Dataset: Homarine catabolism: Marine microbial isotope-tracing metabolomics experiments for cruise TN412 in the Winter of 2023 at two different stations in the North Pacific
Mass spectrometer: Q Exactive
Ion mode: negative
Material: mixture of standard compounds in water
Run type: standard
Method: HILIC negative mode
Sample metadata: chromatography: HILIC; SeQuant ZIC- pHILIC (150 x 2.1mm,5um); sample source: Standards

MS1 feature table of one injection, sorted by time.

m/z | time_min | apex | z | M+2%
241.084 | 20.63 | 7.0e4 | - | -
151.070 | 20.63 | 5.0e4 | - | -
128.034 | 20.63 | 4.9e4 | - | -
117.045 | 20.65 | 1.3e5 | - | -
155.036 | 20.65 | 1.0e5 | - | -
85.040 | 20.65 | 9.7e4 | - | -
203.093 | 20.65 | 9.6e4 | - | -
95.060 | 20.65 | 8.8e4 | - | -
82.048 | 20.65 | 7.2e4 | - | -
127.014 | 20.65 | 6.5e4 | - | -
102.019 | 20.65 | 6.1e4 | - | -
230.068 | 20.65 | 5.8e4 | - | -
194.057 | 20.65 | 5.4e4 | - | -
231.100 | 20.65 | 5.3e4 | - | -
112.003 | 20.65 | 5.0e4 | - | -
121.059 | 20.66 | 7.5e4 | - | -
64.005 | 20.66 | 6.0e4 | - | -
61.027 | 20.68 | 7.3e4 | - | -
61.017 | 20.74 | 3.6e5 | - | -
176.046 | 20.76 | 1.1e5 | - | -
124.014 | 20.76 | 6.1e4 | - | -
170.047 | 20.76 | 6.1e4 | - | -
156.041 | 20.76 | 5.7e4 | - | -
242.105 | 20.76 | 5.1e4 | - | -
187.073 | 20.76 | 4.9e4 | - | -
127.014 | 20.76 | 4.8e4 | - | -
123.067 | 20.76 | 4.7e4 | - | -
181.073 | 20.79 | 5.4e4 | - | -
66.017 | 20.80 | 5.9e4 | - | -
250.922 | 20.80 | 4.7e4 | - | -
89.023 | 20.83 | 5.8e4 | - | -
108.032 | 20.83 | 5.5e4 | - | -
144.019 | 20.83 | 4.8e4 | - | -
121.028 | 20.86 | 1.0e5 | - | -
218.068 | 20.86 | 7.6e4 | - | -
103.029 | 20.86 | 5.3e4 | - | -
117.020 | 20.88 | 1.2e5 | - | -
61.001 | 20.96 | 1.9e5 | - | -
61.027 | 20.96 | 8.5e4 | - | -
222.930 | 20.96 | 8.1e4 | - | -
61.017 | 21.00 | 1.8e5 | - | -
261.913 | 21.00 | 6.4e4 | - | -
187.930 | 21.02 | 6.3e4 | - | -
193.973 | 21.08 | 4.7e4 | - | -
100.039 | 21.11 | 1.2e5 | - | -
217.073 | 21.11 | 1.0e5 | - | -
201.089 | 21.11 | 5.5e4 | - | -
104.024 | 21.13 | 1.5e5 | - | -
164.057 | 21.14 | 7.5e4 | - | -
144.019 | 21.14 | 7.1e4 | - | -
80.024 | 21.14 | 5.4e4 | - | -
180.041 | 21.14 | 5.2e4 | - | -
271.901 | 21.14 | 4.7e4 | - | -
174.078 | 21.16 | 1.3e5 | - | -
132.019 | 21.16 | 1.0e5 | - | -
246.100 | 21.16 | 9.7e4 | - | -
178.073 | 21.16 | 8.1e4 | - | -
188.094 | 21.16 | 7.3e4 | - | -
149.082 | 21.16 | 6.5e4 | - | -
215.094 | 21.16 | 6.5e4 | - | -
124.014 | 21.16 | 6.0e4 | - | -
199.073 | 21.16 | 5.8e4 | - | -
112.014 | 21.16 | 5.8e4 | - | -
152.082 | 21.16 | 5.6e4 | - | -
64.005 | 21.16 | 5.2e4 | - | -
172.062 | 21.17 | 3.2e5 | - | -
140.046 | 21.17 | 2.7e5 | - | -
146.071 | 21.17 | 2.7e5 | - | -
123.019 | 21.17 | 2.4e5 | - | -
161.083 | 21.17 | 1.7e5 | - | -
228.089 | 21.17 | 1.5e5 | - | -
160.062 | 21.17 | 1.5e5 | - | -
117.020 | 21.17 | 1.5e5 | - | -
119.060 | 21.17 | 1.4e5 | - | -
92.032 | 21.17 | 1.3e5 | - | -
191.093 | 21.17 | 1.2e5 | - | -
185.083 | 21.17 | 1.2e5 | - | -
204.089 | 21.17 | 1.1e5 | - | -
159.030 | 21.17 | 1.1e5 | - | -
183.067 | 21.17 | 1.1e5 | - | -
115.014 | 21.17 | 1.0e5 | - | -
158.072 | 21.17 | 9.8e4 | - | -
190.062 | 21.17 | 9.6e4 | - | -
219.088 | 21.17 | 8.0e4 | - | -
108.032 | 21.17 | 7.9e4 | - | -
170.047 | 21.17 | 7.8e4 | - | -
185.046 | 21.17 | 7.7e4 | - | -
255.100 | 21.17 | 7.6e4 | - | -
69.016 | 21.17 | 7.2e4 | - | -
83.032 | 21.17 | 6.6e4 | - | -
163.051 | 21.17 | 6.6e4 | - | -
240.089 | 21.17 | 6.4e4 | - | -
186.067 | 21.17 | 6.0e4 | - | -
126.019 | 21.17 | 5.2e4 | - | -
77.013 | 21.17 | 5.2e4 | - | -
224.094 | 21.17 | 5.2e4 | - | -
188.082 | 21.17 | 5.2e4 | - | -
215.069 | 21.17 | 5.2e4 | - | -
96.032 | 21.17 | 4.9e4 | - | -
186.933 | 21.17 | 4.8e4 | - | -
119.043 | 21.17 | 4.7e4 | - | -
192.077 | 21.19 | 6.3e4 | - | -
127.014 | 21.19 | 5.7e4 | - | -
151.070 | 21.19 | 5.2e4 | - | -
103.029 | 21.19 | 5.0e4 | - | -
149.071 | 21.19 | 4.7e4 | - | -
61.017 | 21.20 | 3.1e5 | - | -
61.027 | 21.20 | 8.0e4 | - | -
203.057 | 21.22 | 1.1e5 | - | -
146.046 | 21.22 | 8.2e4 | - | -
229.084 | 21.22 | 7.4e4 | - | -
131.043 | 21.22 | 7.1e4 | - | -
189.041 | 21.22 | 6.6e4 | - | -
182.057 | 21.22 | 6.4e4 | - | -
124.039 | 21.22 | 6.2e4 | - | -
160.070 | 21.22 | 5.7e4 | - | -
64.018 | 21.22 | 5.7e4 | - | -
234.099 | 21.22 | 5.4e4 | - | -
134.045 | 21.22 | 5.4e4 | - | -
267.100 | 21.22 | 5.2e4 | - | -
96.969 | 21.22 | 4.7e4 | - | -
190.918 | 21.24 | 6.0e4 | - | -
241.084 | 21.24 | 5.6e4 | - | -
80.916 | 21.24 | 4.7e4 | - | -
106.016 | 21.25 | 5.6e4 | - | -
182.047 | 21.25 | 4.9e4 | - | -
110.037 | 21.28 | 4.8e4 | - | -
151.039 | 21.30 | 4.7e4 | - | -
250.922 | 21.30 | 4.7e4 | - | -
91.021 | 21.33 | 1.8e5 | - | -
61.115 | 21.34 | 2.3e5 | - | -
213.074 | 21.34 | 1.3e5 | - | -
214.933 | 21.34 | 4.7e4 | - | -
61.002 | 21.36 | 1.8e5 | - | -
132.039 | 21.36 | 5.7e4 | - | -
206.952 | 21.37 | 2.6e5 | - | -
146.046 | 21.44 | 6.8e4 | - | -
242.105 | 21.44 | 6.0e4 | - | -
139.014 | 21.44 | 5.3e4 | - | -
255.100 | 21.45 | 7.5e4 | - | -
89.013 | 21.47 | 3.0e5 | - | -
173.046 | 21.47 | 2.6e5 | - | -
190.073 | 21.47 | 2.1e5 | - | -
117.020 | 21.47 | 1.4e5 | - | -
207.088 | 21.47 | 9.8e4 | - | -
199.073 | 21.47 | 8.8e4 | - | -
229.084 | 21.47 | 7.5e4 | - | -
206.068 | 21.47 | 6.0e4 | - | -
124.059 | 21.47 | 5.6e4 | - | -
144.019 | 21.47 | 5.4e4 | - | -
234.099 | 21.47 | 5.2e4 | - | -
107.060 | 21.47 | 5.0e4 | - | -
240.089 | 21.47 | 4.7e4 | - | -
133.040 | 21.48 | 3.2e5 | - | -
107.037 | 21.48 | 1.2e5 | - | -
218.105 | 21.48 | 6.0e4 | - | -
224.094 | 21.48 | 4.8e4 | - | -
137.940 | 21.50 | 2.0e5 | - | -
214.081 | 21.50 | 1.3e5 | - | -
263.912 | 21.50 | 7.0e4 | - | -
123.067 | 21.50 | 5.7e4 | - | -
241.923 | 21.50 | 4.9e4 | - | -
61.027 | 21.51 | 7.5e4 | - | -
139.062 | 21.51 | 6.7e4 | - | -
111.936 | 21.51 | 5.1e4 | - | -
84.027 | 21.53 | 1.5e5 | - | -
61.036 | 21.53 | 9.9e4 | - | -
188.094 | 21.53 | 6.9e4 | - | -
122.043 | 21.53 | 6.4e4 | - | -
117.020 | 21.54 | 9.5e4 | - | -
184.937 | 21.54 | 8.2e4 | - | -
256.947 | 21.54 | 7.3e4 | - | -
137.940 | 21.61 | 2.5e5 | - | -
61.017 | 21.62 | 3.2e5 | - | -
117.020 | 21.62 | 1.4e5 | - | -
176.057 | 21.62 | 1.4e5 | - | -
151.070 | 21.62 | 6.8e4 | - | -
125.054 | 21.62 | 6.5e4 | - | -
137.071 | 21.62 | 5.9e4 | - | -
160.070 | 21.62 | 5.8e4 | - | -
126.019 | 21.62 | 5.6e4 | - | -
149.082 | 21.62 | 5.4e4 | - | -
108.027 | 21.62 | 4.9e4 | - | -
109.941 | 21.64 | 1.1e5 | - | -
61.001 | 21.65 | 3.8e5 | - | -
178.073 | 21.65 | 7.4e4 | - | -
244.084 | 21.65 | 6.9e4 | - | -
214.081 | 21.67 | 1.5e5 | - | -
122.054 | 21.67 | 5.6e4 | - | -
215.068 | 21.67 | 5.0e4 | - | -
66.017 | 21.68 | 5.9e4 | - | -
61.017 | 21.71 | 3.4e5 | - | -
61.003 | 21.71 | 1.4e5 | - | -
188.094 | 21.71 | 7.8e4 | - | -
154.025 | 21.71 | 4.7e4 | - | -
104.024 | 21.74 | 1.8e5 | - | -
137.046 | 21.74 | 1.7e5 | - | -
121.059 | 21.74 | 6.7e4 | - | -
96.032 | 21.74 | 5.9e4 | - | -
110.037 | 21.74 | 5.2e4 | - | -
164.939 | 21.74 | 5.1e4 | - | -
174.067 | 21.76 | 1.9e5 | - | -
135.030 | 21.76 | 1.8e5 | - | -
117.020 | 21.76 | 1.7e5 | - | -
135.067 | 21.76 | 1.4e5 | - | -
170.047 | 21.76 | 6.9e4 | - | -
230.068 | 21.76 | 6.8e4 | - | -
108.032 | 21.76 | 5.8e4 | - | -
189.041 | 21.76 | 5.8e4 | - | -
93.019 | 21.76 | 5.4e4 | - | -
263.912 | 21.76 | 5.3e4 | - | -
106.016 | 21.76 | 4.8e4 | - | -
124.059 | 21.76 | 4.7e4 | - | -
115.075 | 21.78 | 2.3e5 | - | -
102.019 | 21.78 | 5.1e4 | - | -
133.059 | 21.82 | 1.5e5 | - | -
214.081 | 21.82 | 1.0e5 | - | -
220.084 | 21.82 | 7.5e4 | - | -
240.089 | 21.82 | 6.5e4 | - | -
119.043 | 21.82 | 5.8e4 | - | -
122.024 | 21.82 | 5.4e4 | - | -
217.084 | 21.82 | 5.3e4 | - | -
227.105 | 21.82 | 5.3e4 | - | -
129.045 | 21.82 | 5.3e4 | - | -
116.024 | 21.84 | 3.4e5 | - | -
150.030 | 21.84 | 2.7e5 | - | -
216.089 | 21.84 | 1.7e5 | - | -
193.073 | 21.84 | 1.5e5 | - | -
149.054 | 21.84 | 1.2e5 | - | -
155.036 | 21.84 | 9.7e4 | - | -
124.039 | 21.84 | 5.6e4 | - | -
144.056 | 21.85 | 3.2e5 | - | -
137.035 | 21.85 | 3.0e5 | - | -
147.030 | 21.85 | 1.6e5 | - | -
200.057 | 21.85 | 1.1e5 | - | -
225.089 | 21.85 | 1.0e5 | - | -
169.051 | 21.85 | 8.8e4 | - | -
115.050 | 21.85 | 7.3e4 | - | -
125.071 | 21.85 | 7.2e4 | - | -
118.004 | 21.85 | 7.1e4 | - | -
137.071 | 21.85 | 7.0e4 | - | -
163.051 | 21.85 | 7.0e4 | - | -
134.054 | 21.85 | 6.3e4 | - | -
124.014 | 21.85 | 5.8e4 | - | -
94.012 | 21.85 | 5.3e4 | - | -
132.039 | 21.85 | 4.8e4 | - | -
76.990 | 21.88 | 4.1e5 | - | -
61.017 | 21.88 | 3.1e5 | - | -
121.028 | 21.91 | 1.1e5 | - | -
141.030 | 21.93 | 1.0e5 | - | -
94.040 | 21.95 | 1.2e5 | - | -
103.029 | 21.95 | 8.3e4 | - | -
180.041 | 21.95 | 6.5e4 | - | -
96.032 | 21.95 | 5.8e4 | - | -
209.068 | 21.95 | 4.8e4 | - | -
61.036 | 21.96 | 8.2e4 | - | -
61.027 | 21.98 | 6.4e4 | - | -
149.082 | 21.98 | 6.3e4 | - | -
230.105 | 21.99 | 8.0e4 | - | -
246.100 | 22.02 | 6.5e4 | - | -
149.071 | 22.02 | 5.9e4 | - | -
131.043 | 22.02 | 5.0e4 | - | -
172.051 | 22.04 | 9.7e4 | - | -
112.051 | 22.04 | 9.1e4 | - | -
174.041 | 22.04 | 6.8e4 | - | -
93.020 | 22.04 | 5.7e4 | - | -
151.039 | 22.04 | 5.2e4 | - | -
110.037 | 22.04 | 5.2e4 | - | -
125.054 | 22.04 | 4.7e4 | - | -
121.028 | 22.05 | 7.1e4 | - | -
66.017 | 22.08 | 7.5e4 | - | -
164.939 | 22.08 | 4.8e4 | - | -
185.083 | 22.10 | 1.6e5 | - | -
200.094 | 22.10 | 1.0e5 | - | -
203.093 | 22.10 | 9.8e4 | - | -
122.024 | 22.10 | 7.8e4 | - | -
182.056 | 22.10 | 7.6e4 | - | -
89.023 | 22.10 | 6.0e4 | - | -
96.969 | 22.10 | 5.9e4 | - | -
188.082 | 22.10 | 5.5e4 | - | -
221.068 | 22.10 | 5.2e4 | - | -
258.100 | 22.10 | 5.1e4 | - | -
157.011 | 22.10 | 4.9e4 | - | -
139.014 | 22.10 | 4.8e4 | - | -
189.078 | 22.11 | 3.8e5 | 1 | -
161.046 | 22.11 | 3.4e5 | - | -
186.078 | 22.11 | 3.2e5 | - | -
173.083 | 22.11 | 1.9e5 | - | -
127.050 | 22.11 | 1.9e5 | - | -
191.057 | 22.11 | 1.8e5 | - | -
179.057 | 22.11 | 1.7e5 | - | -
154.061 | 22.11 | 1.5e5 | - | -
158.046 | 22.11 | 1.5e5 | - | -
147.030 | 22.11 | 1.5e5 | - | -
108.044 | 22.11 | 6.9e4 | - | -
167.045 | 22.11 | 6.8e4 | - | -
168.077 | 22.11 | 6.6e4 | - | -
122.054 | 22.11 | 5.9e4 | - | -
215.068 | 22.11 | 4.9e4 | - | -
138.066 | 22.13 | 4.3e5 | - | -
147.067 | 22.13 | 4.1e5 | - | -
137.035 | 22.13 | 4.0e5 | - | -
116.024 | 22.13 | 3.6e5 | - | -
177.078 | 22.13 | 3.1e5 | - | -
96.008 | 22.13 | 2.9e5 | - | -
108.056 | 22.13 | 2.7e5 | - | -
138.030 | 22.13 | 2.6e5 | - | -
139.050 | 22.13 | 2.3e5 | - | -
134.071 | 22.13 | 2.1e5 | - | -
79.029 | 22.13 | 1.6e5 | - | -
151.062 | 22.13 | 1.5e5 | - | -
94.040 | 22.13 | 1.5e5 | - | -
117.045 | 22.13 | 1.3e5 | - | -
142.040 | 22.13 | 1.2e5 | - | -
162.078 | 22.13 | 1.1e5 | - | -
85.003 | 22.13 | 9.7e4 | - | -
93.028 | 22.13 | 9.6e4 | - | -
185.046 | 22.13 | 9.2e4 | - | -
188.094 | 22.13 | 7.0e4 | - | -
144.019 | 22.13 | 7.0e4 | - | -
132.039 | 22.13 | 6.6e4 | - | -
151.070 | 22.13 | 6.5e4 | - | -
64.018 | 22.13 | 6.1e4 | - | -
196.072 | 22.13 | 5.7e4 | - | -
201.089 | 22.13 | 5.4e4 | - | -
160.070 | 22.13 | 5.4e4 | - | -
107.060 | 22.13 | 5.4e4 | - | -
158.055 | 22.13 | 5.0e4 | - | -
153.041 | 22.13 | 4.9e4 | - | -
176.065 | 22.13 | 4.9e4 | - | -
197.083 | 22.13 | 4.6e4 | - | -
231.088 | 22.15 | 4.9e4 | - | -
121.028 | 22.16 | 9.7e4 | - | -
100.998 | 22.19 | 6.0e4 | - | -
237.089 | 22.19 | 5.8e4 | - | -
194.057 | 22.19 | 5.3e4 | - | -
223.083 | 22.19 | 5.3e4 | - | -
93.018 | 22.19 | 4.6e4 | - | -
135.055 | 22.21 | 2.2e5 | - | -
184.062 | 22.21 | 1.5e5 | - | -
196.062 | 22.21 | 9.0e4 | - | -
218.105 | 22.21 | 7.3e4 | - | -
96.044 | 22.21 | 6.6e4 | - | -
242.105 | 22.21 | 6.4e4 | - | -
234.099 | 22.21 | 5.4e4 | - | -
69.008 | 22.22 | 4.6e5 | - | -
111.055 | 22.22 | 4.4e5 | - | -
113.035 | 22.22 | 3.8e5 | - | -
67.029 | 22.22 | 3.3e5 | - | -
166.061 | 22.22 | 3.2e5 | - | -
84.019 | 22.22 | 2.7e5 | - | -
98.035 | 22.22 | 2.5e5 | - | -
73.016 | 22.22 | 2.5e5 | - | -
104.024 | 22.22 | 2.3e5 | - | -
190.073 | 22.22 | 2.3e5 | - | -
127.050 | 22.22 | 2.2e5 | - | -
117.020 | 22.22 | 2.1e5 | - | -
94.003 | 22.22 | 2.0e5 | - | -
160.062 | 22.22 | 1.8e5 | - | -
76.003 | 22.22 | 1.8e5 | - | -
112.039 | 22.22 | 1.6e5 | - | -
165.077 | 22.22 | 1.5e5 | - | -
97.003 | 22.22 | 1.3e5 | - | -
164.082 | 22.22 | 1.3e5 | - | -
210.078 | 22.22 | 1.2e5 | - | -
204.089 | 22.22 | 1.2e5 | - | -
93.045 | 22.22 | 1.1e5 | - | -
129.030 | 22.22 | 1.1e5 | - | -
109.003 | 22.22 | 1.1e5 | - | -
163.051 | 22.22 | 8.9e4 | - | -
226.073 | 22.22 | 8.2e4 | - | -
189.041 | 22.22 | 7.1e4 | - | -
102.018 | 22.22 | 6.1e4 | - | -
112.003 | 22.22 | 5.7e4 | - | -
146.046 | 22.24 | 7.1e4 | - | -
152.082 | 22.24 | 5.5e4 | - | -
213.074 | 22.25 | 1.3e5 | - | -
272.924 | 22.25 | 5.6e4 | - | -
115.075 | 22.27 | 2.3e5 | - | -
117.020 | 22.35 | 1.2e5 | - | -
194.057 | 22.35 | 5.3e4 | - | -
133.051 | 22.36 | 4.8e5 | - | -
93.033 | 22.38 | 2.6e5 | - | -
73.028 | 22.38 | 2.6e5 | - | -
214.081 | 22.38 | 1.6e5 | - | -
121.028 | 22.38 | 1.1e5 | - | -
61.037 | 22.38 | 5.6e4 | - | -
117.091 | 22.41 | 5.1e4 | - | -
230.068 | 22.45 | 6.9e4 | - | -
167.045 | 22.45 | 5.7e4 | - | -
109.003 | 22.45 | 5.5e4 | - | -
178.073 | 22.45 | 4.9e4 | - | -
132.039 | 22.45 | 4.8e4 | - | -
76.987 | 22.47 | 3.2e5 | - | -
131.043 | 22.50 | 6.4e4 | - | -
61.017 | 22.55 | 3.7e5 | - | -
121.028 | 22.55 | 1.2e5 | - | -
61.001 | 22.56 | 4.0e5 | - | -
94.979 | 22.59 | 4.6e5 | - | -
61.002 | 22.59 | 1.1e5 | - | -
